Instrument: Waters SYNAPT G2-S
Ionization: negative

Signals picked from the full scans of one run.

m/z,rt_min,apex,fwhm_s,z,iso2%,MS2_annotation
407.191,6.04,2.6e3,24,1,-,
269.175,6.04,2.5e3,25,-,-,
141.092,6.04,2.4e3,20,-,-,
429.136,6.04,1.7e3,29,-,-,
452.192,6.10,4.0e5,17,-,-,
439.160,6.10,6.5e4,17,1,-,
474.173,6.10,5.8e4,17,-,-,
453.175,6.10,3.5e4,17,-,-,
383.153,6.10,2.7e4,12,-,-,
431.227,6.10,1.4e4,32,1,-,
461.143,6.10,4.1e3,20,-,-,
475.217,6.10,3.9e3,25,1,-,
548.306,6.10,3.6e3,25,1,-,
403.160,6.10,3.5e3,29,1,-,
285.134,6.10,3.3e3,13,-,-,
336.148,6.10,3.2e3,20,-,-,
297.133,6.10,2.7e3,13,-,-,
139.113,6.10,2.6e3,20,-,-,
479.189,6.10,2.4e3,49,-,-,
201.113,6.18,3.9e4,12,-,-,
167.108,6.18,3.2e4,15,-,-,
431.191,6.18,2.6e4,15,1,-,
223.096,6.18,1.1e4,15,-,-,
537.233,6.18,9.7e3,20,1,-,
477.233,6.18,9.1e3,24,1,-,
363.165,6.18,6.8e3,35,-,-,
581.295,6.18,6.1e3,29,-,-,
377.181,6.18,5.1e3,15,-,-,
387.201,6.18,4.9e3,20,-,-,
354.101,6.18,4.9e3,15,-,-,
453.140,6.18,3.5e3,15,-,-,
337.093,6.18,2.5e3,25,-,-,
185.119,6.18,2.4e3,24,-,-,
320.151,6.18,2.3e3,32,-,-,
499.215,6.18,2.2e3,37,-,-,
462.176,6.24,3.4e4,17,-,-,
505.264,6.24,7.3e3,17,-,-,
447.222,6.24,6.5e3,17,1,-,
253.145,6.24,4.4e3,17,-,-,
293.150,6.24,3.5e3,20,-,-,
386.171,6.24,2.5e3,25,-,-,
179.108,6.24,2.4e3,24,-,-,
245.080,6.24,2.3e3,24,-,-,
246.075,6.24,2.2e3,24,-,-,
267.123,6.24,2.1e3,25,-,-,
211.097,6.24,2.1e3,15,-,-,
577.226,6.24,2.0e3,29,-,-,
457.168,6.24,1.8e3,25,-,-,
433.207,6.30,4.0e5,12,1,3,
213.113,6.30,2.1e5,15,-,-,
455.189,6.30,5.6e4,12,1,-,
235.095,6.30,4.3e4,15,-,-,
583.311,6.30,1.2e4,15,-,-,
425.181,6.30,1.1e4,15,1,-,
448.160,6.30,5.8e3,25,1,-,
523.177,6.30,3.8e3,20,-,-,
287.150,6.30,3.6e3,15,-,-,
471.195,6.30,2.9e3,24,-,-,
415.160,6.30,2.5e3,15,-,-,
437.144,6.30,2.2e3,15,-,-,
539.249,6.38,3.9e5,17,1,-,
387.166,6.38,5.9e4,17,1,-,
483.260,6.38,1.8e4,17,-,-,
455.154,6.38,4.3e3,17,-,-,
523.253,6.38,3.1e3,17,-,-,
499.179,6.38,2.8e3,34,-,-,
295.166,6.38,2.7e3,24,-,-,
503.249,6.38,2.1e3,36,-,-,
281.140,6.38,2.1e3,41,-,-,
471.221,6.38,2.0e3,62,-,-,
371.170,6.38,1.9e3,36,-,-,
482.202,6.38,1.9e3,37,-,-,
433.236,6.38,1.8e3,29,-,-,
481.244,6.44,3.2e5,34,1,-,
352.086,6.44,1.2e5,25,1,-,
464.301,6.44,7.3e4,17,-,-,
341.124,6.44,6.5e4,17,1,-,
272.129,6.44,3.3e4,17,1,-,
165.092,6.44,2.4e4,17,-,-,
411.202,6.44,1.9e4,22,1,-,
409.111,6.44,1.6e4,17,-,-,
437.181,6.44,1.2e4,17,-,-,
467.155,6.44,1.2e4,12,-,-,
469.171,6.44,6.8e3,29,-,-,
291.123,6.44,6.4e3,17,-,-,
454.179,6.44,5.7e3,17,-,-,
273.170,6.44,4.9e3,41,-,-,
169.123,6.44,4.7e3,17,-,-,
311.149,6.44,3.7e3,24,-,-,
359.170,6.44,3.3e3,13,-,-,
465.178,6.44,3.2e3,37,-,-,
377.218,6.44,2.9e3,25,1,-,
295.155,6.44,2.6e3,20,-,-,
299.186,6.44,2.4e3,57,-,-,
477.211,6.52,1.5e4,29,-,-,
474.176,6.52,5.7e3,32,1,-,
391.196,6.52,5.2e3,44,-,-,
467.065,6.52,4.7e3,32,-,-,
451.161,6.52,4.3e3,22,-,-,
247.095,6.52,3.9e3,20,-,-,
417.176,6.52,3.3e3,17,-,-,
403.196,6.52,3.0e3,32,1,-,
383.153,6.52,3.0e3,22,-,-,
265.145,6.52,2.9e3,29,-,-,
463.255,6.52,2.1e3,17,-,-,
255.160,6.52,1.9e3,49,-,-,
479.227,6.58,4.1e5,17,-,-,
343.139,6.58,1.7e5,17,1,-,
389.181,6.58,1.6e5,17,1,-,
329.160,6.58,1.5e5,17,1,2,
175.025,6.58,4.1e4,24,1,-,
113.024,6.58,3.1e4,20,1,-,
411.126,6.58,2.6e4,17,1,-,
167.108,6.58,2.5e4,17,-,-,
525.269,6.58,2.2e4,17,1,-,
527.212,6.58,1.2e4,34,-,-,
369.174,6.58,1.1e4,25,-,-,
411.163,6.58,1.0e4,17,1,-,
505.264,6.58,9.7e3,25,1,-,
413.181,6.58,7.3e3,41,-,-,
397.147,6.58,7.2e3,17,-,-,
429.175,6.58,6.3e3,20,-,-,
313.165,6.58,4.6e3,17,-,-,
427.160,6.58,3.1e3,29,-,-,
423.165,6.58,2.5e3,37,-,-,
373.186,6.58,2.4e3,17,-,-,
627.336,6.58,2.3e3,20,-,-,
473.239,6.58,2.2e3,20,-,-,
103.004,6.58,1.8e3,37,-,-,
467.191,6.66,8.2e4,20,1,-,
415.196,6.66,4.4e4,20,1,-,
476.192,6.66,2.3e4,17,-,-,
429.212,6.66,1.8e4,16,1,-,
331.140,6.66,1.5e4,12,-,-,
367.212,6.66,1.5e4,16,-,-,
215.129,6.66,1.1e4,16,-,-,
511.253,6.66,9.2e3,16,1,-,
507.223,6.66,6.9e3,16,-,-,
483.186,6.66,5.7e3,16,-,-,
643.368,6.66,4.9e3,24,-,-,
181.123,6.66,4.6e3,16,-,-,
237.111,6.66,2.8e3,20,-,-,
305.160,6.72,3.1e5,20,-,-,
565.300,6.72,3.7e4,24,1,-,
526.247,6.72,2.6e4,17,1,-,
373.148,6.72,1.8e4,24,-,-,
319.140,6.72,1.3e4,20,-,-,
622.321,6.72,9.2e3,25,-,-,
441.175,6.72,5.8e3,17,-,-,
587.282,6.72,5.4e3,24,-,-,
391.233,6.72,3.8e3,20,-,-,
495.184,6.72,3.2e3,20,-,-,
532.311,6.72,2.9e3,24,-,-,
379.212,6.72,2.5e3,29,-,-,
315.181,6.72,2.0e3,20,-,-,
435.222,6.78,6.1e4,24,-,-,
481.206,6.78,4.5e4,15,-,-,
451.199,6.78,3.4e4,20,-,-,
427.196,6.78,2.6e4,20,1,-,
225.113,6.78,2.3e4,34,-,-,C12H17O4-
271.155,6.78,1.9e4,15,-,-,
227.129,6.78,1.2e4,15,-,-,
457.206,6.78,1.1e4,15,1,-,
193.035,6.78,1.1e4,15,-,-,
269.139,6.78,9.2e3,15,-,-,
387.165,6.78,6.2e3,15,-,-,
293.137,6.78,5.6e3,15,-,-,
483.218,6.78,3.6e3,29,-,-,
405.212,6.78,3.3e3,20,1,-,
414.184,6.78,2.1e3,37,-,-,
449.184,6.86,2.8e4,17,-,-,
509.274,6.86,1.2e4,17,-,-,
477.232,6.86,9.6e3,13,-,-,
462.285,6.86,7.8e3,12,1,-,
459.222,6.86,5.6e3,29,-,-,
419.190,6.86,5.1e3,12,-,-,
263.128,6.86,3.8e3,13,-,-,
427.160,6.86,3.8e3,25,-,-,
333.156,6.86,3.2e3,17,-,-,
339.181,6.86,2.6e3,20,-,-,
488.192,6.86,2.1e3,32,-,-,
497.201,6.86,2.0e3,54,-,-,
301.202,6.86,1.9e3,17,-,-,
446.290,6.92,1.6e5,17,1,-,
583.311,6.92,4.7e4,25,-,-,
567.315,6.92,3.8e4,17,1,-,
429.176,6.92,2.5e4,17,1,-,
367.139,6.92,2.4e4,17,-,-,
514.277,6.92,1.3e4,12,1,-,
411.201,6.92,1.3e4,17,-,-,
317.160,6.92,1.2e4,17,-,-,
298.144,6.92,9.9e3,17,-,-,
239.129,6.92,9.6e3,17,-,-,
495.222,6.92,8.0e3,17,-,-,
469.225,6.92,7.6e3,20,-,-,
613.357,6.92,5.9e3,13,-,-,
624.337,6.92,5.4e3,42,-,-,
280.622,6.92,5.3e3,34,2,-,
439.195,6.92,3.9e3,40,1,-,
431.227,6.92,3.4e3,32,1,-,
